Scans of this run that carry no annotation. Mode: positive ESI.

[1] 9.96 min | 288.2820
183.1199[100%], 184.2232[81%], 186.0947[83%], 187.1497[96%], 199.8623[81%], 205.2169[75%], 237.9109[77%], 245.8102[85%], 261.8831[75%], 286.2784[77%]

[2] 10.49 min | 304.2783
95.0840[66%], 114.9618[68%], 122.0818[100%], 160.8049[59%], 224.0339[66%], 235.0704[72%], 245.8945[94%], 262.0152[67%], 267.8140[80%], 302.2639[82%]

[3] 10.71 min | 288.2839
193.0497[12%], 230.0801[9%], 249.2265[11%], 260.1144[11%], 268.2611[36%], 269.2665[13%], 270.2713[15%], 276.7404[10%], 286.2758[41%], 288.2870[100%]

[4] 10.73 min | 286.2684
87.0309[9%], 141.0670[9%], 141.9578[23%], 201.0806[10%], 221.0766[9%], 268.2630[100%], 269.2654[24%], 270.2700[10%], 283.1447[10%], 286.2727[98%]

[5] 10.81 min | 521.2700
92.8728[9%], 189.0854[100%], 190.0883[28%], 258.0741[7%], 272.7489[7%], 355.1811[54%], 356.1869[24%], 357.1913[11%], 382.7545[7%], 498.4944[8%]

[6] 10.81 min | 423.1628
189.0856[100%], 217.0609[18%], 235.0561[17%], 257.0710[17%], 342.1548[20%], 355.1825[56%], 360.1599[26%], 361.1634[18%], 378.1695[29%], 384.1668[17%]

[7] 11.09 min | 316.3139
62.9191[57%], 149.0516[69%], 190.0995[61%], 219.0747[56%], 222.0900[70%], 229.0701[56%], 247.0697[58%], 260.1084[53%], 291.8945[100%], 300.1593[55%]

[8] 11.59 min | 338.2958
150.0371[100%], 172.0107[80%], 183.9152[68%], 200.9525[72%], 249.8615[83%], 259.9827[77%], 270.9041[67%], 271.8910[85%], 294.8750[70%], 328.3111[70%]

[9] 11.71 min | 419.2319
187.1335[73%], 263.0796[80%], 297.0532[95%], 325.8242[75%], 349.9345[79%], 360.4036[100%], 371.8939[77%], 375.8618[73%], 400.7368[80%], 408.2948[88%]

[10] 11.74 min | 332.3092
116.9120[4%], 118.0922[4%], 125.0506[3%], 240.0555[3%], 242.9103[4%], 260.8694[4%], 284.2932[12%], 285.2852[3%], 301.6918[5%], 332.3138[100%]

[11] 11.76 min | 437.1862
120.0819[11%], 135.0799[12%], 237.2728[11%], 242.8484[12%], 320.8777[11%], 400.9279[11%], 421.3713[13%], 431.7354[14%], 435.2179[11%], 437.1895[100%]

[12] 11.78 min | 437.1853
233.0789[87%], 275.1239[100%], 313.2016[97%], 328.6723[79%], 348.3502[87%], 367.2296[79%], 377.4417[86%], 388.9000[87%], 397.1985[76%], 425.9979[76%]

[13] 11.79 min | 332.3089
98.9856[21%], 118.0867[17%], 176.9749[17%], 207.9710[18%], 247.9526[16%], 284.2919[100%], 285.2947[33%], 292.7431[17%], 297.8668[21%], 327.2341[16%]

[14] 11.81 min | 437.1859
118.8787[59%], 171.0932[68%], 249.9498[55%], 269.8766[63%], 338.2941[100%], 338.3846[60%], 342.1075[76%], 357.3529[61%], 407.3982[54%], 421.3652[88%]

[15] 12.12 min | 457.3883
112.0744[92%], 124.9504[68%], 226.2527[68%], 265.2467[75%], 297.2209[72%], 315.0462[74%], 376.4481[78%], 380.3135[76%], 438.5150[90%], 455.1703[100%]

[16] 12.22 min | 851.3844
304.8880[6%], 437.1353[7%], 437.1932[100%], 438.1985[26%], 439.1990[9%], 497.1572[7%], 662.6255[7%], 675.9879[7%], 744.8932[7%], 808.0193[10%]

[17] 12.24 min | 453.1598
158.0757[5%], 267.0594[6%], 315.8460[6%], 370.9009[7%], 380.3092[6%], 408.7861[5%], 417.7201[6%], 428.7759[6%], 445.3574[7%], 453.1660[100%]

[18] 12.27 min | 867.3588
272.2757[2%], 329.9005[1%], 411.8985[2%], 437.2006[2%], 438.2074[2%], 453.1674[100%], 454.1700[24%], 455.1682[14%], 456.1695[2%], 457.1698[3%]

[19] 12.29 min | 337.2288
167.0328[57%], 170.0353[61%], 194.9934[100%], 209.8612[61%], 216.9176[88%], 225.1526[57%], 267.1143[72%], 317.1239[64%], 335.1742[91%]

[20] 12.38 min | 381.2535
115.0728[48%], 159.1458[45%], 171.0605[100%], 226.9420[38%], 261.7801[37%], 299.9314[41%], 307.2558[45%], 319.2575[41%], 329.1739[41%], 379.0286[38%]

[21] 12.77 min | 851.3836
335.8556[4%], 340.1553[4%], 385.0782[4%], 437.1929[100%], 437.9090[4%], 438.1972[30%], 439.1967[14%], 594.4557[4%], 663.1016[4%], 722.2515[4%]

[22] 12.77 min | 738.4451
216.9203[8%], 278.1926[8%], 325.2491[7%], 343.2717[7%], 437.1909[100%], 437.7028[7%], 438.1952[30%], 439.2021[10%], 492.8883[7%], 588.7527[7%]

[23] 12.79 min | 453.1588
184.8883[5%], 252.0056[5%], 361.9996[6%], 368.2178[4%], 379.9785[4%], 433.2999[5%], 437.3781[4%], 451.1747[5%], 451.2522[5%], 453.1648[100%]

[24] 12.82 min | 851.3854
144.1666[5%], 433.1092[4%], 437.1908[100%], 438.1941[34%], 439.0112[4%], 439.1959[18%], 753.2488[5%], 776.1342[5%], 807.9554[8%], 808.0109[8%]

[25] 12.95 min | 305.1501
71.0625[61%], 91.0536[76%], 121.9495[73%], 133.1482[80%], 166.0283[72%], 172.8654[58%], 189.0715[64%], 202.1054[62%], 262.8985[53%], 263.9019[100%]

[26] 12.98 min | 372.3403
157.1060[9%], 259.1108[10%], 283.2605[59%], 283.3220[9%], 284.2644[27%], 291.8651[9%], 295.0360[11%], 303.1596[10%], 343.9286[10%], 372.3433[100%]

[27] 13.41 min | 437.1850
151.1044[91%], 187.1196[100%], 198.8475[98%], 254.7651[98%], 363.8574[91%], 421.3633[96%], 422.0298[93%], 424.0522[93%], 430.0616[95%], 434.2946[98%]

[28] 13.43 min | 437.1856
152.8171[4%], 158.9600[4%], 210.9581[5%], 235.1771[5%], 315.2089[4%], 353.1511[4%], 379.8737[5%], 393.7900[5%], 421.3588[6%], 437.1919[100%]

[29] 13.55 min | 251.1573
97.0916[8%], 149.9042[7%], 155.0992[7%], 160.9614[7%], 186.9266[8%], 190.9244[7%], 210.9900[8%], 212.2380[10%], 239.9353[10%], 251.1599[100%]

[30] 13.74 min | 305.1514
145.0687[7%], 149.0221[8%], 222.1103[10%], 222.8614[7%], 236.9201[11%], 262.9017[7%], 263.8805[9%], 263.9078[8%], 289.2116[7%], 305.1545[100%]

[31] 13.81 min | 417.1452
129.0960[68%], 133.0817[89%], 177.1099[76%], 197.0891[71%], 311.6817[82%], 325.1957[81%], 372.9655[81%], 391.7746[71%], 401.9569[100%], 414.1918[92%]

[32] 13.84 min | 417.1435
67.9989[70%], 133.0794[83%], 239.1990[69%], 263.8388[75%], 281.8969[75%], 287.1981[84%], 295.3096[64%], 349.1753[66%], 400.3145[67%], 414.3781[100%]

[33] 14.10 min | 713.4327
226.9480[100%], 261.2105[55%], 315.0714[58%], 489.7867[60%], 498.6674[63%], 536.0936[69%], 537.1679[53%], 603.2285[66%], 612.1782[52%], 642.3452[96%]

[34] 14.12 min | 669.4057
140.9655[63%], 149.9521[59%], 175.9465[63%], 289.1786[62%], 323.1535[62%], 398.2589[62%], 488.8231[66%], 580.3566[68%], 655.0906[62%], 666.4514[100%]

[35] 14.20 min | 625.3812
337.1407[6%], 377.2016[5%], 475.3315[4%], 529.0192[4%], 539.5410[4%], 566.6703[4%], 582.7935[4%], 622.3754[4%], 623.2217[4%], 625.3890[100%]

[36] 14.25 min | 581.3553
171.0620[7%], 299.1573[7%], 303.1595[7%], 310.2635[14%], 426.0058[9%], 452.4540[7%], 466.8386[7%], 485.5886[7%], 564.7344[8%], 581.3630[100%]

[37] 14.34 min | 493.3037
158.9677[87%], 220.9020[80%], 220.9493[84%], 226.9464[87%], 243.1619[91%], 339.2898[100%], 449.1453[91%], 455.1468[84%], 472.1782[80%], 491.3385[91%]

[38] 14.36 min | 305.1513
150.0215[58%], 168.0300[59%], 172.0973[69%], 181.0869[56%], 206.7960[64%], 215.7935[64%], 236.0513[74%], 245.8948[100%], 257.0455[59%], 268.1207[66%]

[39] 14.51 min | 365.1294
90.9797[71%], 113.1318[81%], 126.9387[70%], 186.1248[100%], 191.9619[75%], 236.9941[70%], 243.0907[78%], 265.1824[68%], 311.9736[78%], 333.7328[79%]

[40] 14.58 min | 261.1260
175.1131[81%], 185.1241[73%], 195.1075[73%], 221.1447[81%], 244.8876[61%], 254.7465[84%], 259.1686[100%]

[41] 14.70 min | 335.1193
107.0219[4%], 138.9801[4%], 142.8360[4%], 158.9651[4%], 165.0374[4%], 231.9134[4%], 291.9467[5%], 295.2425[5%], 314.1992[4%], 335.1232[100%]

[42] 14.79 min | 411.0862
129.9839[2%], 294.8443[2%], 299.9070[2%], 348.3126[2%], 353.2856[2%], 368.9705[2%], 405.2794[2%], 408.2540[2%], 408.3088[2%], 411.0923[100%]

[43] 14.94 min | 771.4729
183.0821[68%], 226.9483[100%], 240.9165[73%], 302.1451[58%], 331.1845[62%], 349.9937[66%], 566.8787[78%], 639.8546[96%], 689.2372[64%], 768.5265[93%]

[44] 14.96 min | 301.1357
93.0742[6%], 109.1065[6%], 183.2169[5%], 184.8792[6%], 191.9065[5%], 227.8814[6%], 231.0957[5%], 243.2113[5%], 273.0115[6%], 301.1385[100%]

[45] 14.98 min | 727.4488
146.9303[10%], 159.8018[12%], 208.1374[9%], 243.1214[10%], 260.9691[10%], 301.0320[10%], 449.3180[11%], 468.0220[9%], 656.4146[11%], 727.4589[100%]

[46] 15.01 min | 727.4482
226.9482[6%], 243.9319[4%], 393.2174[5%], 491.0776[5%], 555.2668[4%], 595.3682[5%], 685.4698[5%], 723.4807[5%], 723.9748[4%], 727.4579[100%]

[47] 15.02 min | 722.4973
128.9535[81%], 168.1148[98%], 265.1787[81%], 297.2279[96%], 362.9355[85%], 437.3738[92%], 445.2010[100%], 483.0653[85%], 585.8632[85%], 720.4365[89%]

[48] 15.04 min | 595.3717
184.8855[9%], 262.0857[9%], 321.0021[10%], 321.2144[10%], 325.0659[8%], 369.1921[10%], 561.3050[10%], 579.2141[12%], 593.3976[9%], 595.3773[100%]

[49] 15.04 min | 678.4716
158.9574[81%], 200.0984[46%], 208.0826[42%], 248.2092[47%], 269.0006[47%], 292.2354[42%], 299.2515[45%], 405.1310[41%], 541.1229[51%], 678.4728[100%]

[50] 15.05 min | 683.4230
186.0865[83%], 199.9297[79%], 230.1042[78%], 368.9477[79%], 510.4475[93%], 512.8111[81%], 590.5071[83%], 651.0403[86%], 662.4866[100%], 680.9073[83%]

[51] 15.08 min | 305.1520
92.1223[60%], 149.0195[100%], 150.0286[81%], 182.0603[66%], 196.9270[60%], 255.1627[52%], 289.3542[54%], 299.7764[47%], 303.1978[55%], 303.2602[51%]

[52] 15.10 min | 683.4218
167.1021[6%], 232.8965[6%], 297.1731[6%], 389.7284[5%], 483.1793[5%], 588.8446[5%], 598.0037[5%], 608.4014[5%], 623.3233[5%], 683.4319[100%]

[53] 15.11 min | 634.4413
131.0755[28%], 158.9612[29%], 177.1088[33%], 331.1775[31%], 430.9141[50%], 481.2692[33%], 495.9018[30%], 562.8582[30%], 591.0781[29%], 634.4450[100%]

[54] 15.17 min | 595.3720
111.0350[2%], 200.0961[2%], 226.9480[2%], 298.3134[2%], 379.0829[2%], 402.1603[1%], 469.2341[2%], 570.3201[1%], 592.9039[2%], 595.3797[100%]

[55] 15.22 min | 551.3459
198.9714[91%], 215.0893[63%], 287.1428[85%], 356.2066[58%], 390.0629[60%], 465.2401[69%], 528.9876[100%], 537.5510[57%], 549.4697[77%], 549.7237[69%]

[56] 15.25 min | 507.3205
65.9127[7%], 119.9534[5%], 188.0634[5%], 226.9514[5%], 339.2863[15%], 381.2724[5%], 432.8245[6%], 435.2171[6%], 435.2462[5%], 507.3275[100%]

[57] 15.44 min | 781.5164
226.9514[14%], 298.9257[9%], 444.7982[8%], 462.8606[8%], 473.1126[7%], 700.7134[8%], 714.8517[9%], 720.5038[9%], 756.9962[8%], 781.5240[100%]

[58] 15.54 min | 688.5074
197.9843[67%], 226.9476[75%], 242.9260[75%], 308.2860[65%], 345.1775[78%], 416.0735[78%], 504.7931[81%], 612.9564[100%], 653.9338[67%], 686.1585[65%]

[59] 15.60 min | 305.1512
75.9474[4%], 123.0310[4%], 149.0233[11%], 168.0656[5%], 193.0413[5%], 216.8908[5%], 261.0524[4%], 269.1999[4%], 303.1354[4%], 305.1544[100%]

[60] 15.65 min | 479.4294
70.0013[34%], 115.0579[35%], 123.0422[37%], 125.1091[43%], 225.1329[100%], 374.2197[38%], 421.3580[43%], 446.2863[34%], 461.4271[89%], 462.4230[61%]

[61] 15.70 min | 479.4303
141.1094[11%], 226.9450[11%], 268.7333[10%], 409.2764[11%], 422.1213[9%], 423.3762[11%], 424.1386[10%], 461.4233[30%], 462.4210[20%], 479.4366[100%]

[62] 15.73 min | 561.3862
119.0828[87%], 216.0827[83%], 233.2672[100%], 260.1755[96%], 330.3304[89%], 384.6956[87%], 397.8411[98%], 458.7715[87%], 538.9912[85%], 559.5104[85%]

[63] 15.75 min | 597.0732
257.1027[2%], 279.2296[2%], 344.9520[2%], 373.2309[2%], 456.8426[2%], 475.4275[2%], 525.8339[3%], 568.2263[2%], 595.3837[5%], 597.0817[100%]

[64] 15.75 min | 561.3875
222.1106[89%], 237.1043[91%], 426.7870[71%], 426.9433[77%], 433.8972[88%], 454.9684[91%], 503.0551[80%], 515.5287[68%], 535.0479[100%], 547.1458[84%]

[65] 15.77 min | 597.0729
226.9421[54%], 325.0690[59%], 330.8810[64%], 395.1308[57%], 509.3337[77%], 544.8254[56%], 564.0259[53%], 593.8550[55%], 595.0682[56%], 595.3599[100%]

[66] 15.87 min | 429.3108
220.1008[7%], 226.9552[18%], 294.9162[6%], 311.2931[10%], 360.3239[6%], 371.8245[6%], 397.2417[8%], 427.2737[16%], 427.5113[7%], 429.3168[100%]

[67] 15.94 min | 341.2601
183.8750[75%], 289.8386[76%], 301.1333[76%], 303.2186[73%], 323.3212[85%], 327.2160[73%], 338.3503[76%], 338.6595[100%], 339.1346[98%], 339.2810[81%]

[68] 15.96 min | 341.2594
74.0686[25%], 181.1296[24%], 207.1738[23%], 258.7489[25%], 281.3319[27%], 299.1633[24%], 317.8224[27%], 321.2737[27%], 322.3147[24%], 339.2873[100%]

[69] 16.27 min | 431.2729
158.9602[7%], 226.9484[13%], 292.9202[4%], 326.2878[4%], 326.6942[4%], 336.3229[4%], 350.1133[4%], 420.7924[4%], 428.2521[4%], 431.2778[100%]

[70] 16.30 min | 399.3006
109.1012[9%], 122.0703[11%], 132.1005[10%], 149.1338[9%], 197.9783[10%], 281.8761[10%], 302.2518[9%], 382.0489[9%], 391.3682[9%], 399.3047[100%]

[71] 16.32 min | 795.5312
115.0770[5%], 178.1920[5%], 226.9485[5%], 242.8512[5%], 289.1914[5%], 304.9502[6%], 336.9323[5%], 753.3253[5%], 791.5923[5%], 795.5422[100%]

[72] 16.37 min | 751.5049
119.0915[57%], 158.9702[58%], 200.9564[61%], 226.9528[55%], 312.1211[58%], 362.9396[54%], 413.2813[75%], 732.6019[61%], 747.5714[63%], 748.5714[100%]

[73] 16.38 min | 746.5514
145.0473[52%], 184.0777[72%], 200.9404[52%], 315.2373[49%], 405.9293[40%], 545.0758[50%], 556.2762[41%], 608.9123[53%], 701.2668[48%], 746.5538[100%]

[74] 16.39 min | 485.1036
299.0733[62%], 331.1156[55%], 393.2054[59%], 399.0327[57%], 442.8227[59%], 446.6508[58%], 447.5052[57%], 481.3124[58%], 482.2838[100%], 482.5796[58%]

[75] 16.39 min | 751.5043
184.2176[4%], 200.0000[4%], 322.1979[4%], 485.0970[4%], 488.8525[5%], 561.1448[4%], 685.4695[4%], 715.9315[4%], 743.5347[4%], 751.5140[100%]

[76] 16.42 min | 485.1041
200.9526[1%], 224.0635[1%], 269.1510[1%], 317.8860[1%], 339.9937[1%], 371.3755[1%], 446.2094[1%], 482.2886[1%], 483.2865[2%], 485.1110[100%]

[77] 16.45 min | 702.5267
119.8682[25%], 133.1000[33%], 177.1126[44%], 226.9491[42%], 343.0026[21%], 431.9160[29%], 566.8906[36%], 609.7866[22%], 671.4154[24%], 702.5324[100%]

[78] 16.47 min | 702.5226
129.9885[29%], 285.1541[26%], 348.2497[26%], 430.9091[43%], 498.8879[28%], 566.8817[32%], 596.7679[30%], 665.3942[26%], 681.7075[31%], 702.5284[100%]

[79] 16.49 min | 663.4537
150.0932[77%], 253.8828[80%], 341.9196[70%], 459.8634[81%], 463.2287[73%], 486.0492[94%], 527.6972[69%], 539.7307[77%], 659.2835[69%], 661.4778[100%]

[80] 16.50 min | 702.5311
133.0839[33%], 211.1461[29%], 226.9488[100%], 352.1532[30%], 531.3018[31%], 665.9030[29%], 669.9256[29%], 677.3077[32%], 700.9344[32%], 702.5356[71%]

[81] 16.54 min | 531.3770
121.1048[9%], 176.9933[9%], 195.0015[9%], 198.9716[8%], 339.2905[15%], 444.3113[8%], 445.2516[8%], 473.3766[8%], 529.3771[10%], 531.3848[100%]

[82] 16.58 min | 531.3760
153.0611[39%], 195.0019[100%], 232.1230[34%], 303.1046[37%], 337.2694[36%], 452.5013[35%], 522.7717[36%], 528.6406[35%], 529.3089[45%], 529.3527[33%]

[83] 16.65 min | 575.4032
145.1191[1%], 180.1129[1%], 186.1163[1%], 207.1936[1%], 473.0820[1%], 492.4547[1%], 536.9643[1%], 552.9617[1%], 573.4211[1%], 575.4100[100%]

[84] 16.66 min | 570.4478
133.0887[74%], 232.9842[68%], 271.2544[100%], 300.2553[75%], 391.8648[67%], 425.8660[67%], 496.4425[70%], 553.4335[78%], 554.4207[75%], 568.5530[71%]

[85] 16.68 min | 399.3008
205.1242[7%], 265.9633[5%], 299.1005[7%], 300.8863[6%], 362.9312[5%], 381.2553[5%], 381.2848[6%], 383.2867[5%], 397.3236[5%], 399.3043[100%]

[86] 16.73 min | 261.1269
93.0915[5%], 127.8371[4%], 137.1559[5%], 160.1543[4%], 199.0948[3%], 230.7569[5%], 243.0779[4%], 245.8289[4%], 261.1291[100%]

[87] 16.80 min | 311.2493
106.9459[38%], 149.1367[36%], 241.1333[38%], 251.0717[40%], 259.1239[39%], 267.1470[38%], 271.1602[35%], 293.8853[34%], 309.1248[88%], 309.2018[100%]

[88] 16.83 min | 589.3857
173.1482[6%], 243.9350[6%], 311.2574[9%], 459.4323[7%], 480.4310[7%], 492.9452[7%], 554.8542[7%], 555.3260[8%], 587.5286[7%], 589.3899[100%]

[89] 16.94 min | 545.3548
157.1058[72%], 215.1413[78%], 233.1802[78%], 265.9635[76%], 300.2620[74%], 501.9833[100%], 511.3107[97%], 511.8511[86%], 512.3240[74%], 543.4014[97%]

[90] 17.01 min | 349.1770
134.8255[6%], 202.0998[7%], 219.8381[6%], 223.2004[5%], 287.9270[6%], 334.8278[7%], 335.2789[6%], 346.3023[5%], 347.1103[5%], 349.1810[100%]

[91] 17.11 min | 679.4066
158.9626[9%], 159.0806[11%], 226.9559[20%], 343.9913[11%], 362.9206[17%], 371.1686[10%], 572.8947[11%], 640.4293[11%], 677.4567[22%], 679.4137[100%]

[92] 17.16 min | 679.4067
147.0917[3%], 226.9507[3%], 307.6985[4%], 401.2387[3%], 528.6158[3%], 568.4763[3%], 575.6983[3%], 676.4626[4%], 677.4453[3%], 679.4164[100%]

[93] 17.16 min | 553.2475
198.9877[4%], 200.9495[5%], 285.1234[4%], 291.1950[4%], 342.1510[4%], 352.9038[4%], 419.1845[12%], 421.1712[8%], 498.9018[5%], 553.2515[100%]

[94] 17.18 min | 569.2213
90.9776[8%], 125.9893[8%], 158.9620[9%], 171.8228[7%], 226.9541[7%], 270.2655[9%], 346.0909[9%], 430.9104[9%], 485.3864[8%], 569.2258[100%]

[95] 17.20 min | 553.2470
156.0900[74%], 198.9770[79%], 210.1066[77%], 282.0174[72%], 362.9364[100%], 385.8449[74%], 420.1835[86%], 528.2792[80%], 533.2224[80%], 551.3074[74%]

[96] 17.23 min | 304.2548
134.0525[47%], 156.1545[40%], 179.9423[46%], 212.2410[49%], 232.7449[42%], 250.2081[39%], 251.0305[43%], 299.7455[40%], 302.1729[61%], 304.2559[100%]

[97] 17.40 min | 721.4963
116.0700[10%], 264.9197[11%], 303.1354[10%], 367.2715[11%], 430.0374[11%], 441.2928[15%], 685.7831[10%], 719.4623[13%], 719.6324[28%], 721.5016[100%]

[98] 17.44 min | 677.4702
173.1195[6%], 283.2216[7%], 472.2732[7%], 472.8995[7%], 493.4362[8%], 603.4091[7%], 616.5143[7%], 633.8930[7%], 675.4255[17%], 677.4795[100%]

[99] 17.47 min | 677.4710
129.9817[8%], 147.1161[8%], 155.1735[7%], 299.2526[8%], 472.9138[8%], 494.3207[8%], 666.7560[8%], 675.4272[9%], 675.6419[10%], 677.4797[100%]

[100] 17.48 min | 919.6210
145.0463[67%], 301.1977[37%], 413.2946[36%], 415.2999[100%], 416.3242[43%], 477.3343[35%], 559.3456[49%], 566.6849[38%], 739.6165[36%], 789.9910[39%]

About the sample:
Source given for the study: Microbial and fungal isolates from lichen
Acquired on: maXis
Material: agar culture extract
Data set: Lichen isolates
